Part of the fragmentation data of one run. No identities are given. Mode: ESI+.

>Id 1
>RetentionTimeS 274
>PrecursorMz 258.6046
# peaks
    105.034,100%
    215.024,69%
    197.013,45%
    163.076,31%
    179.002,26%
    160.993,11%
    106.037,10%
    216.027,7%
    95.050,7%
    164.080,6%

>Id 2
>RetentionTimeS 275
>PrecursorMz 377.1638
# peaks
    258.103,100%
    215.024,75%
    197.014,50%
    313.097,35%
    105.033,32%
    295.088,32%
    179.003,28%
    209.070,13%
    191.061,11%
    197.084,11%

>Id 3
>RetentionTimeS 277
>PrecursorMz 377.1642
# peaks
    258.103,100%
    215.024,62%
    295.087,50%
    197.013,39%
    313.097,25%
    105.034,24%
    197.085,24%
    179.003,21%
    206.089,13%
    277.076,11%

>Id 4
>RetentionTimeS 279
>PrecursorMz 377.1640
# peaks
    258.103,100%
    215.024,77%
    295.086,56%
    197.013,49%
    313.097,30%
    105.033,27%
    179.002,23%
    197.084,21%
    160.992,13%
    191.059,12%

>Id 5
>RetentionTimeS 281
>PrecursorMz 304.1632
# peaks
    215.024,100%
    287.118,72%
    197.013,70%
    269.108,57%
    231.093,35%
    105.033,32%
    247.085,29%
    179.003,23%
    251.098,18%
    229.075,17%

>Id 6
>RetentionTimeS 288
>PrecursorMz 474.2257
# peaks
    261.111,100%
    281.152,69%
    291.114,37%
    194.118,37%
    291.130,34%
    263.082,33%
    273.102,23%
    245.072,20%
    233.078,19%
    175.113,14%

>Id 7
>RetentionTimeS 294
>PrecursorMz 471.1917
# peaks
    261.110,100%
    263.081,37%
    471.191,36%
    245.071,31%
    301.097,30%
    233.079,29%
    262.113,17%
    125.096,11%
    319.107,10%
    227.062,8%

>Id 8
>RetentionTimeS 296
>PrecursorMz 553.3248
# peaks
    307.202,100%
    194.118,59%
    279.207,26%
    335.197,24%
    551.318,22%
    308.208,22%
    239.142,13%
    550.333,9%
    261.110,8%
    195.122,7%

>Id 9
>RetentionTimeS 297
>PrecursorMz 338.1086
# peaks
    338.110,100%
    336.253,76%
    150.128,62%
    215.023,55%
    336.190,45%
    85.029,40%
    197.014,40%
    318.241,38%
    105.034,38%
    133.102,37%

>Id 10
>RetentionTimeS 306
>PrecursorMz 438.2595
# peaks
    435.272,100%
    436.276,33%
    180.102,31%
    265.192,27%
    293.186,22%
    182.119,14%
    194.116,10%
    438.257,9%
    237.196,9%
    266.193,8%

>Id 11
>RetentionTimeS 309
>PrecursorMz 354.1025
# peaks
    354.104,100%
    215.018,31%
    105.034,23%
    351.213,22%
    145.104,21%
    352.221,19%
    335.185,19%
    165.091,18%
    121.028,17%
    151.110,17%

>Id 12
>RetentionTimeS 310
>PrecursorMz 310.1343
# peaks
    310.136,100%
    107.086,44%
    149.099,37%
    105.032,36%
    193.123,33%
    215.023,32%
    131.086,31%
    137.094,29%
    81.070,26%
    105.071,25%

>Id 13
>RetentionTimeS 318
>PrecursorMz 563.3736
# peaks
    563.374,100%
    561.337,7%
    261.109,3%
    323.182,3%
    227.128,2%
    561.268,1%
    125.094,1%
    351.181,1%
    153.090,1%
    107.085,1%

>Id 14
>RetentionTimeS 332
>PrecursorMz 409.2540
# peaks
    409.253,100%
    407.233,14%
    135.079,9%
    351.167,9%
    151.110,8%
    238.130,6%
    407.173,6%
    93.068,6%
    393.280,6%
    145.100,6%

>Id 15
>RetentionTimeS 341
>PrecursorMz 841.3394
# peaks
    841.340,100%
    781.319,29%
    782.326,15%
    721.296,12%
    339.192,7%
    661.283,6%
    722.297,4%
    279.174,4%
    783.325,3%
    601.255,3%

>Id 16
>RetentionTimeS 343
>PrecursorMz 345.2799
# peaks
    85.027,100%
    285.204,15%
    144.100,15%
    345.281,12%
    183.173,8%
    105.032,8%
    163.075,7%
    86.031,4%
    286.208,3%
    149.059,3%

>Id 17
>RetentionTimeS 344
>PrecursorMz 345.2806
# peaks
    85.027,100%
    163.074,46%
    105.032,44%
    144.099,14%
    285.204,11%
    86.031,9%
    229.142,9%
    345.282,8%
    147.115,7%
    165.124,6%

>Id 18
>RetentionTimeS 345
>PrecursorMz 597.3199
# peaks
    597.320,100%
    595.340,37%
    409.216,21%
    211.092,6%
    437.209,6%
    410.218,5%
    227.125,5%
    125.094,5%
    387.237,3%
    594.351,3%

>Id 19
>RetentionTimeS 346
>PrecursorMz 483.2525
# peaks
    483.252,100%
    239.123,22%
    295.149,14%
    125.095,11%
    267.118,11%
    481.266,7%
    211.092,6%
    189.111,6%
    273.168,5%
    109.100,5%

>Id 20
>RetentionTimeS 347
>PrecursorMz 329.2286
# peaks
    149.058,100%
    105.032,28%
    327.249,8%
    81.071,6%
    135.113,6%
    109.098,6%
    125.092,5%
    165.125,5%
    125.057,4%
    83.084,4%

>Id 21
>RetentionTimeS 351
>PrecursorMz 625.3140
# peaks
    622.023,100%
    623.026,27%
    540.000,12%
    477.984,5%
    558.012,4%
    625.312,4%
    393.966,2%
    475.990,2%
    455.982,2%

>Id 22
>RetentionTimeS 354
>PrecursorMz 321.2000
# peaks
    161.059,100%
    176.081,95%
    133.062,69%
    151.073,60%
    321.198,44%
    189.089,24%
    259.168,24%
    177.088,21%
    175.074,20%
    105.068,20%

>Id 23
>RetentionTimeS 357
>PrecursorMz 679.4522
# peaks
    679.452,100%
    365.132,20%
    367.205,11%
    337.101,9%
    365.226,6%
    335.215,4%
    366.138,4%
    363.118,3%
    677.433,3%
    368.211,3%

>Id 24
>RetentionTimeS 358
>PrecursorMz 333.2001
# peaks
    149.058,100%
    105.032,32%
    331.185,26%
    333.198,12%
    150.060,11%
    247.081,5%
    155.104,4%
    215.023,4%
    106.034,3%
    95.084,3%

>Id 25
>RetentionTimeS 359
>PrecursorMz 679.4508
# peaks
    365.132,100%
    337.101,83%
    679.451,77%
    365.224,22%
    366.136,21%
    338.104,18%
    365.191,17%
    367.207,16%
    367.164,7%
    149.059,6%

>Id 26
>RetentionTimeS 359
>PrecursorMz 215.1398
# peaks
    197.010,100%
    105.033,91%
    179.000,51%
    160.989,33%
    215.139,15%
    159.078,13%
    95.047,12%
    77.037,10%
    117.000,7%
    173.093,7%

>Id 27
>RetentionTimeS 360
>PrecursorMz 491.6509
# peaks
    334.093,100%
    149.058,60%
    105.032,39%
    475.102,29%
    371.076,12%
    335.096,12%
    215.020,10%
    389.087,9%
    285.062,9%
    476.105,8%

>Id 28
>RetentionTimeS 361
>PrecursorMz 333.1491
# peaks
    149.058,100%
    105.032,29%
    150.061,10%
    215.020,6%
    197.010,4%
    106.035,2%
    179.000,2%

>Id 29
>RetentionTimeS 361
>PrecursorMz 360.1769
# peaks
    149.058,100%
    105.033,36%
    201.148,25%
    217.141,18%
    150.061,13%
    125.096,10%
    127.111,10%
    343.244,9%
    97.100,8%
    121.027,8%

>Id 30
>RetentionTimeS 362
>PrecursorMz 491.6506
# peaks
    334.093,100%
    149.058,60%
    105.032,39%
    475.102,29%
    371.076,12%
    335.096,11%
    215.021,10%
    389.086,9%
    285.061,9%
    476.105,8%

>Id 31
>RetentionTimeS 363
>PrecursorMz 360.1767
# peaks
    149.058,100%
    105.032,26%
    150.061,10%
    106.036,2%

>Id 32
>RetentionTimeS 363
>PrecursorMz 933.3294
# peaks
    619.218,100%
    620.221,33%
    637.227,12%
    621.220,10%
    469.042,8%
    638.229,4%

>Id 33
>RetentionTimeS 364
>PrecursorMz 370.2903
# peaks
    149.058,100%
    85.027,94%
    370.292,46%
    105.032,31%
    144.101,21%
    311.219,11%
    121.102,11%
    263.077,11%
    109.099,10%
    125.094,10%

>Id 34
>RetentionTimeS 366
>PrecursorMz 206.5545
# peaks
    105.033,100%
    197.009,78%
    178.999,31%
    95.048,30%
    77.038,17%
    150.980,13%
    168.993,11%
    160.988,10%
    116.998,8%
    81.066,6%

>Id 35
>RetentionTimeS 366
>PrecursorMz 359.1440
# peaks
    149.058,100%
    105.032,37%
    150.060,10%
    163.075,4%
    106.035,3%
    95.085,2%

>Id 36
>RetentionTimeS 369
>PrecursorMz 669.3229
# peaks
    371.205,100%
    373.223,68%
    337.101,53%
    389.217,36%
    391.229,29%
    669.319,25%
    338.104,24%
    372.209,19%
    353.195,19%
    667.308,18%

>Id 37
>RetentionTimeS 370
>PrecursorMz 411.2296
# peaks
    411.229,100%
    149.057,14%
    133.061,12%
    105.032,8%
    147.115,6%
    119.085,5%
    95.082,4%
    409.249,4%
    121.099,4%
    263.078,4%

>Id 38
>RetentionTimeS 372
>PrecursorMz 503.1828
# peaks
    149.057,100%
    105.031,14%
    150.061,10%
    193.083,5%
    99.042,3%
    282.079,2%

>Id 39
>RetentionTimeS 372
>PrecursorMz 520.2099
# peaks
    149.057,100%
    150.060,13%
    105.031,11%
    193.083,8%
    184.071,8%
    337.123,4%

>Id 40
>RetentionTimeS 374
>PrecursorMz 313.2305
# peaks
    149.057,100%
    313.230,34%
    105.031,33%
    150.061,5%
    109.100,2%
    107.083,2%
    125.092,2%

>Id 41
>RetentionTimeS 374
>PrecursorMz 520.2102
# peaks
    149.057,100%
    184.070,51%
    517.309,14%
    105.032,13%
    150.060,12%
    193.084,8%
    163.074,8%
    518.307,7%
    517.273,6%
    373.217,5%

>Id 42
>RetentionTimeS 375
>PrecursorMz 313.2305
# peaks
    149.057,100%
    313.230,44%
    105.031,34%
    150.061,6%
    293.206,3%

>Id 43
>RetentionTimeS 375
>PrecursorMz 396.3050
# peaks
    396.305,100%
    85.027,77%
    144.100,17%
    149.057,16%
    95.084,14%
    373.222,12%
    355.207,10%
    215.019,10%
    147.114,10%
    105.032,8%

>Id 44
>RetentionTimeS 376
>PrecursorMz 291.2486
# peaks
    151.108,100%
    95.047,25%
    121.066,15%
    133.100,11%
    149.094,11%
    93.068,10%
    109.099,8%
    123.077,7%
    147.114,7%
    108.054,7%

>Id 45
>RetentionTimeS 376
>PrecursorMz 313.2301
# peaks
    149.057,100%
    313.230,57%
    105.031,39%
    150.059,6%
    141.125,4%
    293.207,3%
    95.084,2%

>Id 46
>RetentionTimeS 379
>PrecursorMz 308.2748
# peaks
    192.135,100%
    164.104,75%
    293.207,21%
    288.190,11%
    290.207,11%
    193.138,11%
    165.109,9%
    151.094,9%
    262.211,8%
    178.122,7%

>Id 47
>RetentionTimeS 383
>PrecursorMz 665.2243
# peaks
    351.115,100%
    337.099,78%
    352.117,19%
    338.102,17%
    371.204,4%
    353.120,4%
    339.105,2%

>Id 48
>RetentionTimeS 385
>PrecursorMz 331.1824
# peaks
    149.057,100%
    105.031,29%
    163.072,15%
    331.182,11%
    150.060,11%
    119.047,7%
    329.243,4%
    106.035,3%
    215.019,2%
    329.194,2%

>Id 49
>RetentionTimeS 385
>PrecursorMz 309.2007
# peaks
    193.119,100%
    194.122,13%
    123.042,10%
    179.104,4%
    159.114,3%
    151.072,3%
    81.068,3%

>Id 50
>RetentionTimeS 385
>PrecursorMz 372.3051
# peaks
    85.027,100%
    372.304,77%
    149.057,20%
    313.230,14%
    144.099,13%
    211.202,8%
    95.084,5%
    123.113,5%
    191.054,4%
    135.080,4%

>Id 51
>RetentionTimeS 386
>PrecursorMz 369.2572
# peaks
    85.027,100%
    151.110,38%
    277.210,24%
    133.099,19%
    144.099,15%
    249.221,14%
    105.067,14%
    369.255,13%
    95.083,13%
    313.235,12%

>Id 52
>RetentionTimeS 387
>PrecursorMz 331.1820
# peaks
    149.057,100%
    105.031,26%
    313.208,16%
    331.185,11%
    329.238,8%
    150.059,7%
    215.021,4%
    314.214,4%
    81.069,2%
    106.033,2%

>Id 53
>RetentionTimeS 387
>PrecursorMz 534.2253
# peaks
    149.057,100%
    150.060,10%
    105.031,10%
    193.082,8%
    351.138,4%
    113.058,3%

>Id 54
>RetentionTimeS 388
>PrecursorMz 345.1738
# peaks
    345.174,100%
    289.112,43%
    105.031,29%
    163.072,29%
    233.048,12%
    215.040,6%
    290.115,5%
    215.019,3%
    164.075,3%
    95.086,2%

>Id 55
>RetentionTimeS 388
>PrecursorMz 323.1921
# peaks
    136.997,100%
    155.008,13%
    109.003,11%
    211.069,4%
    137.999,3%

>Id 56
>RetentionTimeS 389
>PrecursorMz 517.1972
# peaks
    149.057,100%
    105.031,12%
    150.060,11%
    193.083,5%
    113.057,3%
    233.073,2%

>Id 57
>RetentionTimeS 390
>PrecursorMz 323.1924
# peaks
    136.997,100%
    155.007,15%
    109.002,14%
    211.071,3%
    215.019,3%
    138.000,3%
    105.032,2%

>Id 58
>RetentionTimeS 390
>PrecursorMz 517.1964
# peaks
    149.057,100%
    459.239,37%
    104.104,18%
    515.291,15%
    105.030,12%
    515.336,10%
    313.269,9%
    515.228,9%
    261.103,8%
    150.062,7%

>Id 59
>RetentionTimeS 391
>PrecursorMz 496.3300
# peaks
    184.070,100%
    104.105,22%
    496.330,20%
    124.997,7%
    86.095,5%
    185.072,5%
    313.269,5%
    478.320,3%
    258.105,3%

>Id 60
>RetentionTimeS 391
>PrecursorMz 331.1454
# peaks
    149.057,100%
    105.031,27%
    329.241,21%
    150.060,9%
    215.020,4%
    81.068,4%
    331.148,4%
    106.034,3%
    175.145,3%
    135.114,3%

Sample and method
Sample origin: Homo sapiens
Acquired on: maXis
Preparation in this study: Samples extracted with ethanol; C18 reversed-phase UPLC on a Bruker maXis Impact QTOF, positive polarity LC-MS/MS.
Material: feces
Method: C18 RP-UPLC maXis Impact positive mode
Clinical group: healthy late preterm infant
Keywords: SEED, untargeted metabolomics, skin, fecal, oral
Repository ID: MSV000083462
